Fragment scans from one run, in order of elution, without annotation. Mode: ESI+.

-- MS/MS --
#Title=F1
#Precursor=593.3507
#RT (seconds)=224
|mz|Intensity|
|:---|:---|
|261.1086|16|
|267.1538|5|
|283.1484|5|
|353.0998|56|
|354.1035|13|
|379.2120|9|
|449.2327|6|
|573.3518|7|
|573.3813|10|
|590.3016|8|
|591.3470|27|
|593.3506|999|

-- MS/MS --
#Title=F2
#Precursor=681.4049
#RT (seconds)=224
|mz|Intensity|
|:---|:---|
|349.1975|18|
|351.2167|30|
|353.1000|544|
|354.1019|93|
|679.3453|27|
|679.4078|20|
|681.4033|999|

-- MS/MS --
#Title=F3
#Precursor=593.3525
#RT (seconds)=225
|mz|Intensity|
|:---|:---|
|149.0562|11|
|151.0322|6|
|182.0975|6|
|227.1362|8|
|261.1061|13|
|265.1512|6|
|301.1385|6|
|333.2104|6|
|353.0935|19|
|354.1061|5|
|378.2044|7|
|379.2121|19|
|437.2532|9|
|479.2713|6|
|495.2686|5|
|533.3262|7|
|557.2653|13|
|558.2643|5|
|575.2820|6|
|590.3220|8|
|590.3786|6|
|591.3210|25|
|593.3510|999|

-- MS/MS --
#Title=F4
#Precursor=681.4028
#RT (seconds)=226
|mz|Intensity|
|:---|:---|
|163.1095|10|
|171.1351|8|
|227.1299|8|
|233.0708|8|
|274.2701|11|
|312.1931|7|
|335.1833|8|
|335.2215|8|
|336.2260|7|
|337.1066|11|
|337.2339|8|
|349.1431|6|
|349.1939|6|
|350.1882|8|
|353.0909|8|
|353.1185|10|
|354.0980|6|
|363.0671|7|
|365.1430|7|
|366.1999|9|
|367.1157|23|
|369.1341|7|
|477.2861|5|
|483.3455|5|
|538.2806|7|
|665.2724|5|
|678.4597|7|
|679.3457|43|
|679.3942|22|
|681.4022|999|

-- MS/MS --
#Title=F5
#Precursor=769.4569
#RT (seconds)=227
|mz|Intensity|
|:---|:---|
|148.1167|19|
|153.0869|33|
|169.0879|24|
|182.0569|21|
|184.0798|18|
|225.0586|19|
|229.1528|23|
|250.1165|23|
|277.1010|27|
|331.8612|20|
|347.2859|21|
|360.8846|21|
|366.0611|19|
|383.1920|19|
|388.7271|22|
|401.2312|21|
|415.2453|21|
|449.2511|26|
|455.1895|18|
|465.2340|21|
|469.1982|20|
|472.1674|20|
|485.3134|18|
|559.8390|19|
|561.2530|23|
|595.5607|18|
|618.1196|20|
|711.3067|20|
|765.3551|20|
|765.5195|20|
|766.4056|19|
|766.4548|37|
|766.5093|36|
|767.3937|72|
|767.4705|59|
|769.4561|999|

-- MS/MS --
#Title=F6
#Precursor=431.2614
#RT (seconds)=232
|mz|Intensity|
|:---|:---|
|97.0968|6|
|133.0599|79|
|138.0379|11|
|151.0722|11|
|155.1023|7|
|163.0361|6|
|181.1216|9|
|183.0932|8|
|191.1131|6|
|209.1514|14|
|217.0726|6|
|229.0731|6|
|233.1230|6|
|264.1316|7|
|269.1369|16|
|275.1476|8|
|279.1541|13|
|280.1295|12|
|291.1537|6|
|292.1241|6|
|297.1331|14|
|304.6921|7|
|307.1645|6|
|317.1714|6|
|340.1160|6|
|357.1796|7|
|358.1802|6|
|369.1291|6|
|376.7219|6|
|389.1729|6|
|402.0682|6|
|411.2701|9|
|417.2548|6|
|429.1988|14|
|429.2537|22|
|431.2625|999|

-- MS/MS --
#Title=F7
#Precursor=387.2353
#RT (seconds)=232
|mz|Intensity|
|:---|:---|
|119.0851|22|
|121.0969|17|
|147.1131|40|
|149.0553|27|
|163.0741|35|
|206.0505|16|
|215.0810|15|
|224.0988|23|
|229.1413|17|
|234.0933|16|
|237.1102|15|
|237.8309|16|
|246.0813|19|
|254.0986|15|
|257.2222|17|
|265.1363|15|
|265.2236|16|
|266.1305|27|
|267.1435|17|
|275.2024|15|
|279.2233|26|
|293.2014|18|
|297.2385|16|
|311.2195|19|
|320.1367|18|
|326.1178|28|
|329.1506|48|
|333.0939|16|
|336.2679|17|
|353.2768|29|
|367.0513|15|
|367.2529|16|
|385.2098|20|
|385.2703|35|
|385.3849|17|
|387.2349|999|

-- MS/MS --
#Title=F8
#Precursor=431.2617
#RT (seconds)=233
|mz|Intensity|
|:---|:---|
|98.0663|16|
|123.0810|25|
|133.0604|60|
|139.0714|29|
|147.1165|16|
|163.0172|16|
|175.0718|42|
|190.0927|17|
|211.1085|19|
|211.1336|16|
|222.1027|20|
|231.1027|17|
|240.1872|17|
|241.1360|18|
|242.1516|23|
|256.1595|16|
|269.1306|27|
|282.7285|20|
|291.1552|27|
|293.1944|22|
|295.2220|23|
|297.1296|16|
|305.1778|27|
|307.1490|16|
|310.1420|16|
|317.1309|18|
|317.9244|19|
|359.2190|17|
|361.2074|19|
|383.0589|19|
|388.2057|16|
|395.2941|19|
|411.2704|23|
|412.3706|17|
|429.2416|91|
|431.2619|999|

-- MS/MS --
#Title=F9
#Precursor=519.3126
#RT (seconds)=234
|mz|Intensity|
|:---|:---|
|89.0547|21|
|125.0915|21|
|147.1133|21|
|149.0589|24|
|155.0991|20|
|165.1362|25|
|173.1221|21|
|195.1364|29|
|209.1126|26|
|209.1468|42|
|219.1703|21|
|233.0676|26|
|245.1339|23|
|257.0689|26|
|273.1467|39|
|291.1651|52|
|303.1714|30|
|317.2063|36|
|335.2223|21|
|345.1615|24|
|347.1887|22|
|352.1808|23|
|354.0986|21|
|363.2150|25|
|373.2576|30|
|403.2475|29|
|421.2652|21|
|426.1552|23|
|487.3465|39|
|501.3194|29|
|503.2711|21|
|505.3185|23|
|516.2698|52|
|516.7653|29|
|517.3076|317|
|519.3137|999|

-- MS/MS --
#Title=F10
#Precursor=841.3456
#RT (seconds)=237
|mz|Intensity|
|:---|:---|
|221.1284|6|
|279.1711|20|
|339.1960|14|
|400.2187|6|
|481.2173|5|
|531.2897|5|
|541.2490|8|
|601.2693|10|
|661.2722|19|
|700.3135|5|
|721.3027|37|
|722.2999|19|
|780.7269|6|
|781.3234|114|
|782.3307|47|
|783.3353|20|
|841.3448|999|

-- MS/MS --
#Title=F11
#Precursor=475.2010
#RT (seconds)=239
|mz|Intensity|
|:---|:---|
|95.0809|64|
|105.0282|89|
|121.0997|94|
|127.1070|67|
|133.0838|72|
|149.0241|153|
|149.0558|358|
|150.0608|65|
|163.0717|596|
|177.1085|65|
|179.1441|107|
|189.1180|107|
|193.0851|112|
|208.0666|64|
|217.1605|65|
|221.1132|89|
|231.1051|60|
|237.0729|101|
|262.1136|76|
|275.1249|133|
|277.2126|65|
|282.2214|60|
|317.1573|92|
|335.1871|79|
|343.7950|74|
|355.1507|82|
|361.1277|94|
|415.1877|437|
|441.3028|91|
|459.1324|69|
|459.3475|77|
|472.2531|118|
|472.7607|139|
|473.2212|158|
|473.2611|257|
|475.2051|999|

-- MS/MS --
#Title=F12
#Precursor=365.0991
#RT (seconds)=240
|mz|Intensity|
|:---|:---|
|111.1121|12|
|123.1085|17|
|134.9822|23|
|139.1092|14|
|151.1117|15|
|152.9917|28|
|153.9945|12|
|161.0923|12|
|162.9749|35|
|179.1073|15|
|180.9869|192|
|184.9891|14|
|192.0632|14|
|195.1388|14|
|198.9982|61|
|201.1363|12|
|207.1396|13|
|209.1108|11|
|211.0917|14|
|223.1798|15|
|237.0460|12|
|241.1416|19|
|255.0571|31|
|272.9393|14|
|281.0619|17|
|291.1905|27|
|293.1137|13|
|311.1238|17|
|313.2169|13|
|318.2297|14|
|329.1941|11|
|331.2591|20|
|355.7033|12|
|362.2021|14|
|363.2210|50|
|365.0995|999|

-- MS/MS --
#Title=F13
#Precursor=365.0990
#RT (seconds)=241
|mz|Intensity|
|:---|:---|
|95.0447|33|
|106.0294|32|
|109.0234|44|
|111.1105|65|
|131.0802|32|
|134.9828|37|
|135.0760|36|
|152.9900|68|
|153.0888|61|
|162.9848|40|
|165.1306|33|
|175.1093|34|
|177.0831|33|
|177.1323|34|
|180.9867|338|
|183.1137|34|
|192.1536|34|
|198.9955|311|
|237.0508|235|
|238.0524|32|
|245.1834|35|
|251.0490|33|
|255.0619|123|
|261.0878|45|
|293.1123|32|
|293.2189|36|
|311.1304|84|
|313.1290|32|
|323.6856|33|
|327.2208|44|
|332.1811|42|
|345.2043|58|
|348.2269|40|
|363.2172|172|
|363.3281|33|
|365.0993|999|

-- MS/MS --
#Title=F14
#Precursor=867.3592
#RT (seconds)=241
|mz|Intensity|
|:---|:---|
|143.1049|22|
|167.0823|25|
|191.0798|25|
|193.1192|22|
|239.1330|20|
|268.2628|28|
|269.2592|28|
|306.1886|22|
|352.2665|26|
|357.0550|22|
|363.1769|20|
|365.2104|36|
|372.3232|52|
|415.2034|24|
|431.2362|22|
|437.1638|25|
|437.1981|52|
|450.3167|20|
|453.1614|25|
|472.6750|24|
|504.3052|20|
|505.2970|20|
|521.3409|26|
|546.3484|20|
|747.3203|38|
|807.3405|110|
|808.3450|44|
|809.3253|24|
|822.4918|21|
|859.5759|22|
|864.4810|24|
|864.5305|44|
|865.0024|85|
|865.4937|48|
|865.5515|31|
|867.3629|999|

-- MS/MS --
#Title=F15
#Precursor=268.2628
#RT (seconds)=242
|mz|Intensity|
|:---|:---|
|79.0488|16|
|108.0832|14|
|109.0959|12|
|123.0393|17|
|135.0768|21|
|137.0532|14|
|142.9957|19|
|147.1068|13|
|149.1280|16|
|151.1379|17|
|163.0313|14|
|163.1478|15|
|165.1177|16|
|168.1006|14|
|175.0665|14|
|186.1422|16|
|189.1634|27|
|205.1913|14|
|206.1320|14|
|211.2108|13|
|213.1619|29|
|231.1330|16|
|233.1866|18|
|242.9847|22|
|243.0907|19|
|244.9473|14|
|245.0912|15|
|245.1396|27|
|250.1442|12|
|250.2224|16|
|251.1998|16|
|252.2022|15|
|254.1016|19|
|259.1493|21|
|266.0527|14|
|268.2640|999|

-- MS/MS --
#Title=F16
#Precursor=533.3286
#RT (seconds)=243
|mz|Intensity|
|:---|:---|
|113.0542|8|
|140.1490|9|
|177.1092|10|
|200.1335|9|
|203.1376|9|
|222.0510|8|
|257.1195|8|
|267.1596|9|
|275.1255|8|
|293.2095|14|
|323.1129|8|
|335.2149|17|
|347.1799|10|
|353.1871|12|
|361.1810|8|
|370.1879|10|
|375.2076|9|
|381.2025|8|
|391.2102|15|
|405.0044|8|
|411.1371|9|
|413.2100|8|
|415.2617|9|
|417.2338|12|
|423.1717|12|
|430.2696|8|
|499.3053|11|
|501.5872|8|
|516.3679|10|
|530.3432|10|
|531.2994|65|
|531.3657|260|
|533.3289|999|

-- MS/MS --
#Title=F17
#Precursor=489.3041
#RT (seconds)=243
|mz|Intensity|
|:---|:---|
|93.0717|12|
|109.0923|8|
|125.0920|14|
|137.0899|11|
|145.0983|9|
|149.0960|8|
|151.0991|10|
|153.1131|13|
|175.0784|8|
|192.1385|9|
|201.0955|8|
|209.1129|8|
|229.0791|9|
|229.1588|8|
|233.0793|9|
|235.0958|8|
|247.0886|9|
|265.1415|13|
|267.7921|8|
|277.2137|9|
|303.1979|10|
|315.1924|10|
|324.7146|9|
|334.2056|8|
|370.2002|10|
|377.1944|9|
|405.1656|8|
|407.2996|8|
|455.2670|9|
|469.3340|19|
|475.0745|8|
|486.2854|9|
|487.1908|13|
|487.2317|14|
|487.2992|62|
|489.3036|999|

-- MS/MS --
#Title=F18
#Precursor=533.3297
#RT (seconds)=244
|mz|Intensity|
|:---|:---|
|125.0874|6|
|135.1144|8|
|173.0792|5|
|179.1428|7|
|182.0941|5|
|193.1196|6|
|199.1570|5|
|227.1223|6|
|233.1563|6|
|235.0861|7|
|237.1219|5|
|243.2073|5|
|249.1487|6|
|273.1756|5|
|275.1222|6|
|277.1490|5|
|277.1691|6|
|279.2294|5|
|315.6616|6|
|324.1428|9|
|335.1880|5|
|347.2187|9|
|463.3259|5|
|475.2691|13|
|481.2884|6|
|499.3011|6|
|513.3345|5|
|517.3243|10|
|523.6353|5|
|530.3116|12|
|530.3488|13|
|531.2549|11|
|531.2979|39|
|531.3649|158|
|531.8219|6|
|533.3295|999|

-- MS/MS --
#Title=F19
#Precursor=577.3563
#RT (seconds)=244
|mz|Intensity|
|:---|:---|
|127.0707|5|
|199.1666|9|
|249.1419|6|
|261.1093|24|
|262.1149|12|
|265.1375|10|
|267.1551|9|
|278.1449|6|
|335.2180|10|
|336.2209|9|
|337.1031|7|
|349.2228|6|
|350.1683|7|
|361.2049|11|
|363.2168|10|
|364.2215|5|
|393.2234|6|
|402.2249|6|
|404.2084|6|
|405.2239|10|
|419.2306|5|
|435.2317|15|
|437.2502|10|
|461.2424|8|
|463.2742|7|
|541.3585|5|
|558.3392|10|
|570.2845|5|
|575.3173|40|
|577.3553|999|

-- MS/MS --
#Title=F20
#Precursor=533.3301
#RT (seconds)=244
|mz|Intensity|
|:---|:---|
|80.0482|8|
|125.0907|5|
|146.0857|8|
|166.0920|7|
|261.1101|6|
|275.1238|11|
|279.1886|6|
|305.1750|7|
|311.1971|5|
|324.1609|8|
|335.2201|11|
|361.1754|5|
|417.2584|6|
|435.2711|7|
|523.0865|5|
|530.3534|19|
|531.2978|38|
|531.3613|163|
|533.3297|999|

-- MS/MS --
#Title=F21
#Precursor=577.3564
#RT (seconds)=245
|mz|Intensity|
|:---|:---|
|189.1082|5|
|249.1462|7|
|251.1607|5|
|261.1078|16|
|267.0513|6|
|267.1578|10|
|293.1756|5|
|305.1701|7|
|335.2187|23|
|337.1021|11|
|337.2014|5|
|341.1959|5|
|361.2004|7|
|363.2154|9|
|365.1366|6|
|393.2281|6|
|419.2432|6|
|420.2567|6|
|435.2257|5|
|460.2603|5|
|463.2699|6|
|505.3336|5|
|519.2904|10|
|556.3123|8|
|557.3249|6|
|559.2921|8|
|574.2872|7|
|575.2786|10|
|575.3277|30|
|575.3701|22|
|577.3563|999|

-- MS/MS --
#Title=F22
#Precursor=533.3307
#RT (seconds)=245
|mz|Intensity|
|:---|:---|
|125.0920|7|
|149.0593|7|
|166.0564|6|
|247.1356|6|
|275.1295|15|
|473.7638|6|
|513.1919|5|
|530.3502|9|
|531.2983|25|
|531.3640|148|
|533.3298|999|

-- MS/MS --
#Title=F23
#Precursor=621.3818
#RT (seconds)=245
|mz|Intensity|
|:---|:---|
|193.1228|7|
|199.1667|8|
|245.9357|7|
|247.9323|9|
|267.9428|7|
|269.9403|11|
|291.1955|7|
|291.9438|8|
|307.1847|9|
|311.1235|18|
|331.9500|11|
|333.9494|9|
|335.2176|25|
|349.9619|8|
|351.9555|8|
|352.9496|8|
|381.1246|19|
|382.1412|9|
|393.9713|16|
|412.2431|6|
|413.9789|13|
|415.9817|9|
|455.9850|12|
|475.9922|21|
|477.2674|6|
|477.9863|37|
|494.0002|8|
|540.0083|55|
|541.0117|9|
|558.0166|11|
|600.3456|8|
|605.4039|8|
|618.3562|10|
|619.3474|22|
|619.3861|29|
|621.3821|999|

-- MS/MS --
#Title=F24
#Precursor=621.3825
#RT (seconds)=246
|mz|Intensity|
|:---|:---|
|227.9255|6|
|245.9338|8|
|246.9175|7|
|248.9179|6|
|254.9242|6|
|269.9317|7|
|287.9461|8|
|289.9457|9|
|290.9298|11|
|311.1258|36|
|331.9507|9|
|333.9488|6|
|335.2207|22|
|349.9652|9|
|351.9611|11|
|373.9637|7|
|381.1284|8|
|391.9754|8|
|393.9663|25|
|395.9692|7|
|411.9775|6|
|413.9783|17|
|415.9733|21|
|449.2276|6|
|455.9850|15|
|457.9891|9|
|475.9917|21|
|477.9862|51|
|478.9950|7|
|540.0059|129|
|541.0109|7|
|558.0168|31|
|607.3462|7|
|618.3457|9|
|619.3573|19|
|621.3830|999|

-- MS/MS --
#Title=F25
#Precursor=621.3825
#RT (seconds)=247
|mz|Intensity|
|:---|:---|
|133.0836|7|
|142.9350|7|
|227.1268|6|
|247.9337|8|
|269.9359|9|
|274.9290|13|
|289.9491|8|
|291.9404|6|
|292.9194|9|
|311.1274|34|
|331.9485|16|
|333.9453|12|
|335.2233|26|
|351.9548|9|
|352.9399|7|
|354.9537|6|
|369.1913|7|
|393.9691|35|
|413.9781|11|
|415.9756|18|
|455.9815|23|
|475.9912|31|
|477.9857|44|
|478.0347|11|
|478.9913|9|
|540.0046|165|
|541.0027|25|
|558.0159|66|
|559.0092|8|
|602.0160|9|
|618.3555|7|
|619.2278|10|
|619.3177|11|
|619.3518|10|
|619.4026|14|
|621.3809|999|

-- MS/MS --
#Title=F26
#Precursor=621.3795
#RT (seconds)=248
|mz|Intensity|
|:---|:---|
|204.9704|12|
|212.9133|14|
|243.9382|28|
|245.9343|44|
|246.9188|16|
|265.9424|12|
|267.9398|14|
|269.9333|24|
|274.9342|14|
|287.9453|32|
|288.9325|15|
|289.9417|25|
|290.9255|22|
|291.9404|12|
|309.9482|17|
|311.1250|33|
|331.9510|33|
|333.9499|17|
|335.2212|13|
|336.9518|14|
|351.9603|25|
|373.9655|27|
|391.9696|12|
|393.9707|48|
|395.9688|16|
|413.9770|45|
|415.9725|30|
|455.9834|32|
|475.9882|20|
|477.9876|90|
|540.0076|237|
|541.0094|22|
|558.0151|72|
|559.0151|14|
|619.3857|17|
|621.3818|999|

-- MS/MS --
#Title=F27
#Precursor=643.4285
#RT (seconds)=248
|mz|Intensity|
|:---|:---|
|87.0368|31|
|127.0692|32|
|133.0833|83|
|134.0860|48|
|145.0835|50|
|150.0978|36|
|172.1023|42|
|177.1087|78|
|178.1096|61|
|178.9502|35|
|189.1082|54|
|199.1669|999|
|200.1682|168|
|201.1759|31|
|211.1267|52|
|215.1274|36|
|227.1270|62|
|228.1309|41|
|251.1667|36|
|287.2335|34|
|298.2494|36|
|304.8948|39|
|333.1941|62|
|335.2200|263|
|378.2410|45|
|397.2180|38|
|399.2338|37|
|406.2345|35|
|435.2684|37|
|468.2413|33|
|489.2294|41|
|562.3592|46|
|625.3640|57|
|640.3643|35|
|641.2834|72|
|643.4271|246|

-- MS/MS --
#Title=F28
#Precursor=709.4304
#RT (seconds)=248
|mz|Intensity|
|:---|:---|
|119.0924|8|
|133.0816|16|
|184.0678|17|
|199.1254|8|
|199.1653|12|
|209.1246|8|
|218.1109|8|
|227.1240|17|
|227.1841|12|
|243.1599|11|
|261.1433|11|
|268.1065|8|
|277.1760|11|
|297.1993|12|
|311.0351|15|
|349.2264|10|
|357.2114|11|
|369.2208|10|
|381.1240|8|
|395.1598|11|
|396.1939|10|
|405.1912|12|
|513.3339|8|
|523.2577|11|
|535.2610|9|
|568.8662|8|
|577.7920|10|
|601.0651|10|
|689.4129|13|
|691.4203|11|
|693.4076|9|
|695.4603|9|
|705.3499|8|
|707.3461|10|
|707.4384|16|
|709.4350|999|

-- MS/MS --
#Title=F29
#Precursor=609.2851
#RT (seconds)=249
|mz|Intensity|
|:---|:---|
|133.0629|125|
|153.0916|106|
|154.0815|135|
|187.1056|111|
|235.0982|127|
|251.1250|122|
|277.2068|156|
|279.2225|132|
|295.1112|132|
|311.1230|122|
|337.1066|162|
|341.1396|148|
|365.2358|106|
|367.1750|130|
|371.1672|201|
|385.1858|130|
|385.2667|106|
|396.3133|143|
|397.3081|164|
|409.2223|106|
|426.3249|999|
|427.3369|382|
|463.6835|109|
|487.2465|260|
|489.1967|130|
|547.3512|122|
|573.2684|689|
|574.2672|300|
|575.2871|178|
|589.2572|103|
|591.2729|440|
|592.2789|111|
|595.3425|119|
|606.4330|236|
|607.3121|376|
|607.4023|379|

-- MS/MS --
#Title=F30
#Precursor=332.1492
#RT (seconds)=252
|mz|Intensity|
|:---|:---|
|105.0282|69|
|149.0564|999|
|150.0595|103|

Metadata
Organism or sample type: Homo sapiens
Mass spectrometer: maXis
Clinical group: healthy
Material: skin
Data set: DrugMetabolism
Tags: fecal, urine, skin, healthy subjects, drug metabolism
